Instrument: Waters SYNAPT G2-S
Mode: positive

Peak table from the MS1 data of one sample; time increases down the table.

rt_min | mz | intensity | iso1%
4.00 | 371.168 | 8.1e2 | -
4.02 | 164.107 | 1.9e3 | -
4.02 | 295.153 | 1.4e3 | -
4.02 | 272.059 | 1.3e3 | -
4.02 | 285.151 | 4.3e2 | -
4.04 | 295.188 | 1.6e3 | -
4.04 | 248.089 | 1.5e3 | -
4.04 | 325.144 | 1.3e3 | -
4.04 | 166.086 | 1.3e3 | -
4.04 | 477.104 | 9.5e2 | -
4.04 | 428.138 | 5.9e2 | -
4.04 | 301.071 | 5.5e2 | -
4.04 | 226.107 | 5.5e2 | -
4.04 | 139.076 | 4.9e2 | -
4.07 | 135.117 | 7.0e3 | 11
4.07 | 392.228 | 6.1e3 | -
4.07 | 413.157 | 4.3e3 | -
4.07 | 325.177 | 3.3e3 | -
4.07 | 265.143 | 3.2e3 | 20
4.07 | 224.128 | 2.7e3 | -
4.07 | 177.128 | 2.3e3 | 13
4.07 | 149.098 | 1.9e3 | -
4.07 | 375.202 | 1.4e3 | -
4.07 | 107.086 | 1.4e3 | -
4.07 | 347.158 | 1.3e3 | -
4.07 | 787.344 | 1.3e3 | -
4.07 | 459.154 | 1.2e3 | 29
4.07 | 149.133 | 1.2e3 | -
4.07 | 247.133 | 1.2e3 | -
4.07 | 581.270 | 1.1e3 | -
4.07 | 307.166 | 1.1e3 | -
4.07 | 133.102 | 1.0e3 | -
4.07 | 457.205 | 9.1e2 | -
4.07 | 213.149 | 8.1e2 | -
4.07 | 321.168 | 7.7e2 | -
4.07 | 125.060 | 7.3e2 | -
4.07 | 219.139 | 7.1e2 | -
4.07 | 287.055 | 7.0e2 | -
4.07 | 180.087 | 5.9e2 | -
4.07 | 280.096 | 5.5e2 | -
4.07 | 131.087 | 5.2e2 | -
4.07 | 415.194 | 5.1e2 | -
4.07 | 311.183 | 4.8e2 | -
4.07 | 153.128 | 4.8e2 | -
4.07 | 181.085 | 4.6e2 | -
4.07 | 118.065 | 4.2e2 | -
4.07 | 399.160 | 4.2e2 | -
4.07 | 205.158 | 4.2e2 | -
4.07 | 105.070 | 4.0e2 | -
4.08 | 444.223 | 2.5e3 | -
4.08 | 449.178 | 1.8e3 | -
4.08 | 463.087 | 1.1e3 | -
4.08 | 151.076 | 1.0e3 | -
4.08 | 121.102 | 1.0e3 | -
4.08 | 309.168 | 9.3e2 | -
4.08 | 297.168 | 8.7e2 | -
4.08 | 137.097 | 8.3e2 | -
4.08 | 165.091 | 6.6e2 | -
4.08 | 426.177 | 6.5e2 | -
4.08 | 280.153 | 5.7e2 | -
4.10 | 165.055 | 2.5e3 | -
4.10 | 267.120 | 1.5e3 | -
4.10 | 207.065 | 1.3e3 | -
4.10 | 223.094 | 1.1e3 | -
4.10 | 239.060 | 1.0e3 | -
4.10 | 132.081 | 8.0e2 | -
4.10 | 368.207 | 6.9e2 | -
4.10 | 266.143 | 5.4e2 | -
4.12 | 347.114 | 1.2e3 | -
4.12 | 252.159 | 5.8e2 | -
4.14 | 261.113 | 2.2e3 | -
4.14 | 485.120 | 1.9e3 | -
4.14 | 243.102 | 1.7e3 | -
4.14 | 309.087 | 1.1e3 | -
4.14 | 270.171 | 9.1e2 | -
4.14 | 459.093 | 9.0e2 | -
4.15 | 411.199 | 9.1e2 | -
4.15 | 281.173 | 5.7e2 | -
4.17 | 325.151 | 3.2e3 | -
4.17 | 229.122 | 2.5e3 | -
4.17 | 308.148 | 1.5e3 | -
4.17 | 177.164 | 1.3e3 | -
4.17 | 231.077 | 1.0e3 | -
4.17 | 460.217 | 5.3e2 | -
4.19 | 240.160 | 1.4e3 | -
4.19 | 268.155 | 1.3e3 | -
4.19 | 220.170 | 6.7e2 | -
4.19 | 411.163 | 6.1e2 | -
4.19 | 280.152 | 4.8e2 | -
4.19 | 164.107 | 4.7e2 | -
4.19 | 221.154 | 4.3e2 | -
4.19 | 267.159 | 4.1e2 | -
4.20 | 233.079 | 1.2e3 | 19
4.20 | 250.144 | 5.9e2 | -
4.20 | 147.117 | 4.5e2 | -
4.22 | 151.112 | 1.2e3 | -
4.22 | 344.152 | 5.8e2 | -
4.22 | 290.137 | 5.3e2 | -
4.24 | 251.162 | 3.0e3 | 17
4.24 | 385.184 | 1.0e3 | -
4.24 | 175.149 | 5.4e2 | -
4.27 | 264.121 | 5.8e2 | -
4.27 | 224.128 | 4.3e2 | -
4.29 | 485.192 | 2.8e3 | 35
4.29 | 372.238 | 2.7e3 | 28
4.29 | 309.161 | 2.3e3 | 23
4.29 | 173.133 | 1.9e3 | 18
4.29 | 133.101 | 1.5e3 | -
4.29 | 223.094 | 5.5e2 | -
4.29 | 144.082 | 4.9e2 | -
4.31 | 407.168 | 4.4e3 | 27
4.31 | 191.144 | 4.3e3 | 13
4.31 | 367.175 | 1.8e3 | -
4.31 | 209.154 | 1.6e3 | -
4.31 | 135.081 | 6.8e2 | -
4.31 | 270.170 | 5.6e2 | -
4.31 | 131.086 | 5.6e2 | -
4.31 | 507.172 | 5.4e2 | -
4.34 | 423.139 | 1.2e3 | -
4.34 | 309.157 | 1.1e3 | -
4.34 | 109.065 | 6.2e2 | -
4.34 | 130.050 | 5.8e2 | -
4.34 | 231.138 | 5.6e2 | -
4.34 | 334.205 | 4.9e2 | -
4.34 | 415.193 | 4.5e2 | -
4.34 | 212.070 | 4.1e2 | -
4.35 | 237.147 | 2.9e3 | 14
4.35 | 308.147 | 1.6e3 | -
4.35 | 207.100 | 1.1e3 | -
4.35 | 167.107 | 1.0e3 | -
4.35 | 137.133 | 1.0e3 | -
4.35 | 195.137 | 8.6e2 | -
4.35 | 394.223 | 5.2e2 | -
4.35 | 193.124 | 4.9e2 | -
4.35 | 293.135 | 4.8e2 | -
4.35 | 181.122 | 4.0e2 | -
4.37 | 345.189 | 3.9e2 | -
4.39 | 299.128 | 1.1e3 | -
4.39 | 286.106 | 6.4e2 | -
4.39 | 250.145 | 6.3e2 | -
4.39 | 195.101 | 4.9e2 | -
4.39 | 170.061 | 4.8e2 | -
4.40 | 379.137 | 1.4e3 | 16
4.40 | 268.155 | 1.2e3 | 18
4.40 | 281.118 | 7.3e2 | -
4.42 | 451.124 | 4.2e3 | 30
4.42 | 149.060 | 2.1e3 | 11
4.42 | 473.106 | 1.6e3 | 22
4.42 | 259.096 | 1.0e3 | -
4.42 | 291.121 | 8.6e2 | -
4.42 | 489.073 | 7.4e2 | -
4.42 | 151.112 | 5.8e2 | -
4.42 | 549.103 | 5.0e2 | -
4.42 | 321.168 | 4.2e2 | -
4.44 | 497.068 | 1.1e3 | -
4.44 | 205.123 | 6.0e2 | -
4.44 | 125.987 | 5.1e2 | -
4.46 | 237.150 | 6.5e2 | -
4.46 | 339.171 | 6.2e2 | -
4.47 | 360.149 | 8.8e2 | 35
4.49 | 325.212 | 2.4e3 | 27
4.49 | 458.202 | 1.5e3 | -
4.49 | 239.059 | 1.3e3 | -
4.49 | 223.095 | 7.8e2 | -
4.49 | 299.091 | 6.6e2 | -
4.49 | 249.147 | 6.2e2 | -
4.49 | 227.071 | 4.0e2 | -
4.51 | 277.047 | 6.9e3 | 15
4.51 | 412.143 | 6.7e3 | 28
4.51 | 364.139 | 1.9e3 | 24
4.51 | 265.143 | 1.2e3 | 27
4.51 | 165.091 | 9.1e2 | -
4.51 | 188.108 | 7.8e2 | -
4.51 | 173.084 | 6.6e2 | -
4.51 | 339.017 | 6.2e2 | -
4.51 | 121.066 | 6.2e2 | -
4.51 | 293.020 | 6.0e2 | -
4.51 | 247.132 | 4.9e2 | -
4.51 | 463.157 | 4.6e2 | -
4.51 | 321.168 | 4.3e2 | -
4.51 | 156.016 | 4.3e2 | -
4.52 | 390.122 | 2.7e3 | -
4.52 | 197.064 | 1.4e3 | -
4.52 | 395.077 | 1.1e3 | -
4.52 | 396.112 | 8.5e2 | -
4.52 | 372.238 | 8.1e2 | -
4.52 | 299.128 | 8.1e2 | 26
4.52 | 236.111 | 7.8e2 | -
4.52 | 433.127 | 7.0e2 | -
4.52 | 373.241 | 4.6e2 | -
4.54 | 257.081 | 7.2e3 | 19
4.54 | 267.156 | 7.1e2 | -
4.54 | 163.040 | 6.8e2 | -
4.54 | 263.163 | 6.4e2 | -
4.54 | 441.246 | 5.9e2 | -
4.54 | 720.414 | 5.5e2 | 52
4.56 | 353.065 | 1.7e3 | 18
4.58 | 345.189 | 4.8e2 | -
4.60 | 102.013 | 5.8e2 | -
4.62 | 406.187 | 2.7e3 | -
4.62 | 226.144 | 1.9e3 | -
4.62 | 232.181 | 1.5e3 | -
4.62 | 266.136 | 9.9e2 | -
4.62 | 109.102 | 4.1e2 | -
4.64 | 209.117 | 7.4e2 | -
4.64 | 411.162 | 5.5e2 | -
4.64 | 214.919 | 4.3e2 | -
4.64 | 362.162 | 3.9e2 | -
4.66 | 150.092 | 2.0e3 | -
4.66 | 168.102 | 8.2e2 | -
4.67 | 285.076 | 1.6e3 | 23
4.67 | 253.178 | 1.4e3 | 13
4.67 | 141.959 | 4.1e2 | -
4.69 | 447.093 | 1.3e3 | -
4.71 | 269.081 | 5.5e3 | 20
4.71 | 271.061 | 1.4e3 | -
4.71 | 467.095 | 9.1e2 | -
4.71 | 441.210 | 4.9e2 | -
4.71 | 256.154 | 4.6e2 | -
4.72 | 200.128 | 2.9e3 | 13
4.72 | 193.158 | 7.8e2 | -
4.72 | 125.096 | 5.7e2 | -
4.72 | 409.181 | 5.2e2 | -
4.72 | 175.148 | 4.5e2 | -
4.72 | 399.163 | 4.4e2 | -
4.74 | 451.124 | 1.4e3 | 19
4.74 | 275.091 | 1.1e3 | 14
4.74 | 201.149 | 7.1e2 | -
4.76 | 103.009 | 4.5e2 | -
4.76 | 400.116 | 4.2e2 | -
4.79 | 253.155 | 1.9e3 | 15
4.79 | 239.059 | 1.7e3 | -
4.79 | 323.183 | 1.3e3 | -
4.79 | 223.094 | 1.3e3 | -
4.79 | 299.090 | 6.2e2 | -
4.79 | 413.266 | 5.7e2 | -
4.79 | 421.037 | 4.2e2 | -
4.79 | 109.102 | 4.2e2 | -
4.81 | 327.123 | 1.8e3 | 28
4.81 | 249.146 | 1.4e3 | -
4.81 | 397.125 | 1.1e3 | 14
4.81 | 285.111 | 9.5e2 | 22
4.81 | 238.076 | 6.0e2 | -
4.81 | 287.055 | 5.4e2 | -
4.81 | 345.135 | 4.9e2 | -
4.81 | 408.128 | 4.7e2 | -
4.84 | 267.157 | 2.1e3 | 16
4.84 | 233.081 | 5.2e2 | -
4.87 | 339.054 | 2.3e3 | -
4.87 | 149.060 | 1.5e3 | -
4.87 | 345.155 | 7.5e2 | 21
4.87 | 295.153 | 5.2e2 | -
4.89 | 323.059 | 6.5e3 | 15
4.89 | 384.145 | 1.1e3 | -
4.91 | 267.133 | 7.0e2 | -
4.91 | 367.021 | 6.1e2 | -
4.92 | 344.153 | 2.7e3 | -
4.92 | 286.202 | 7.5e2 | -
4.92 | 289.107 | 5.5e2 | -
4.92 | 177.127 | 5.1e2 | -
4.92 | 333.132 | 4.1e2 | -
4.92 | 219.136 | 4.0e2 | -
4.94 | 362.163 | 2.2e3 | 19
4.94 | 293.136 | 2.0e3 | -
4.94 | 400.111 | 1.1e3 | -
4.94 | 475.125 | 1.0e3 | -
4.94 | 299.091 | 8.9e2 | -
4.94 | 288.090 | 6.0e2 | -
4.94 | 193.123 | 5.7e2 | -
4.94 | 235.130 | 5.4e2 | -
4.94 | 433.130 | 4.5e2 | -
4.96 | 417.155 | 4.3e3 | 25
4.96 | 473.231 | 1.0e3 | 28
4.96 | 253.143 | 6.9e2 | -
4.96 | 213.022 | 4.7e2 | -
4.96 | 137.060 | 4.5e2 | -
4.96 | 182.119 | 4.3e2 | -
4.96 | 135.081 | 4.1e2 | -
4.98 | 164.108 | 1.8e3 | -
4.98 | 421.038 | 1.1e3 | -
4.98 | 441.202 | 6.7e2 | -
4.98 | 182.116 | 6.0e2 | -
4.98 | 325.054 | 4.3e2 | -
4.99 | 150.092 | 1.8e3 | 9
4.99 | 463.184 | 1.5e3 | 23
5.01 | 232.095 | 1.5e3 | -
5.01 | 194.118 | 9.9e2 | 22
5.01 | 130.066 | 5.8e2 | -
5.03 | 411.163 | 3.8e3 | 18
5.03 | 209.118 | 3.1e3 | -
5.03 | 251.162 | 3.0e3 | -
5.03 | 153.055 | 2.7e3 | -
5.03 | 107.050 | 1.5e3 | 8
5.03 | 191.107 | 1.4e3 | -
5.03 | 440.248 | 1.2e3 | -
5.03 | 427.135 | 7.8e2 | -
5.03 | 221.154 | 4.7e2 | -
5.03 | 340.057 | 4.1e2 | -
5.03 | 263.163 | 4.0e2 | -
5.04 | 200.129 | 5.2e3 | 12
5.04 | 445.205 | 1.2e3 | -
5.04 | 125.097 | 7.5e2 | -
5.04 | 222.111 | 6.2e2 | -
5.04 | 238.076 | 5.7e2 | -
5.04 | 295.102 | 5.5e2 | -
5.06 | 361.005 | 2.2e3 | -
5.06 | 315.195 | 7.5e2 | -
5.06 | 113.964 | 6.0e2 | -
5.06 | 385.182 | 5.8e2 | -
5.06 | 325.143 | 4.5e2 | -
5.08 | 391.225 | 6.0e2 | -
5.10 | 267.157 | 1.3e3 | -
5.10 | 219.138 | 8.2e2 | -
5.10 | 433.173 | 4.8e2 | -
5.11 | 123.045 | 2.5e3 | -
5.11 | 237.148 | 1.1e3 | -
5.11 | 396.239 | 1.1e3 | -
5.11 | 411.193 | 4.8e2 | -
5.11 | 192.102 | 4.2e2 | -
5.14 | 225.110 | 4.2e3 | -
5.14 | 443.195 | 1.1e3 | -
5.14 | 342.226 | 9.6e2 | -
5.16 | 241.075 | 2.4e3 | -
5.16 | 259.098 | 1.1e3 | -
5.16 | 301.107 | 1.1e3 | -
5.16 | 367.022 | 8.6e2 | -
5.16 | 277.107 | 8.4e2 | -
5.16 | 563.126 | 7.1e2 | -
5.18 | 280.153 | 8.2e2 | -
5.18 | 165.128 | 6.0e2 | -
5.19 | 240.160 | 3.0e3 | -
5.19 | 249.148 | 5.3e2 | -
5.21 | 271.097 | 2.6e3 | -
5.21 | 447.129 | 1.8e3 | -
5.21 | 415.193 | 6.6e2 | -
5.21 | 1019.443 | 5.9e2 | -
5.21 | 151.112 | 4.3e2 | -
5.23 | 243.102 | 3.1e3 | 25
5.23 | 374.254 | 1.7e3 | -
5.23 | 493.134 | 1.2e3 | -
5.23 | 527.169 | 9.5e2 | -
5.23 | 133.065 | 9.2e2 | -
5.23 | 265.084 | 8.3e2 | -
5.23 | 360.148 | 5.5e2 | -
5.24 | 288.090 | 8.3e2 | -
5.24 | 253.143 | 6.5e2 | -
5.24 | 116.976 | 6.2e2 | -
5.26 | 254.176 | 9.2e2 | -
5.26 | 297.146 | 8.3e2 | -
5.28 | 505.097 | 4.4e3 | -
5.35 | 193.159 | 6.1e3 | -
5.35 | 175.149 | 5.6e3 | -
5.35 | 121.102 | 5.1e3 | -
5.35 | 267.136 | 2.8e3 | -
5.35 | 133.102 | 1.1e3 | -
5.35 | 125.097 | 1.1e3 | -
5.35 | 119.086 | 1.0e3 | -
5.35 | 107.086 | 9.9e2 | -
5.35 | 135.117 | 6.6e2 | -
5.36 | 241.075 | 3.3e3 | -
5.36 | 443.195 | 2.8e3 | -
5.36 | 344.152 | 2.3e3 | -
5.36 | 301.107 | 1.6e3 | -
5.36 | 247.134 | 1.3e3 | -
5.36 | 219.138 | 1.2e3 | -
5.38 | 225.110 | 5.0e3 | -
5.38 | 266.138 | 6.0e2 | -
5.41 | 200.129 | 2.8e3 | -
5.41 | 249.149 | 1.7e3 | -
5.41 | 301.072 | 1.7e3 | -
5.41 | 273.076 | 1.2e3 | -
5.41 | 235.133 | 8.9e2 | -
5.41 | 237.149 | 8.8e2 | -
5.43 | 291.120 | 4.5e3 | -
5.43 | 397.183 | 1.2e3 | -
5.44 | 457.110 | 7.3e3 | -
5.44 | 165.055 | 4.5e3 | -
5.44 | 121.065 | 3.1e3 | -
5.44 | 223.131 | 6.6e2 | -
5.44 | 147.117 | 5.8e2 | -
5.48 | 235.169 | 8.4e2 | -
5.48 | 293.042 | 5.6e2 | -
5.50 | 727.363 | 2.2e3 | -
5.51 | 372.168 | 2.3e3 | -
5.51 | 198.113 | 1.1e3 | -
5.53 | 344.153 | 5.6e3 | -
5.53 | 1007.597 | 4.9e3 | -
5.53 | 144.992 | 1.0e3 | -
5.55 | 209.117 | 1.9e3 | -
5.56 | 235.134 | 3.4e3 | -
5.56 | 289.107 | 3.1e3 | -
5.56 | 237.149 | 1.6e3 | -
5.56 | 372.238 | 1.3e3 | -
5.56 | 195.138 | 7.7e2 | -
5.58 | 351.017 | 4.2e3 | -
5.58 | 265.142 | 3.6e3 | -
5.58 | 193.121 | 2.0e3 | -
5.62 | 301.072 | 5.6e3 | -
5.62 | 177.164 | 5.5e3 | -
5.62 | 411.199 | 3.0e3 | -
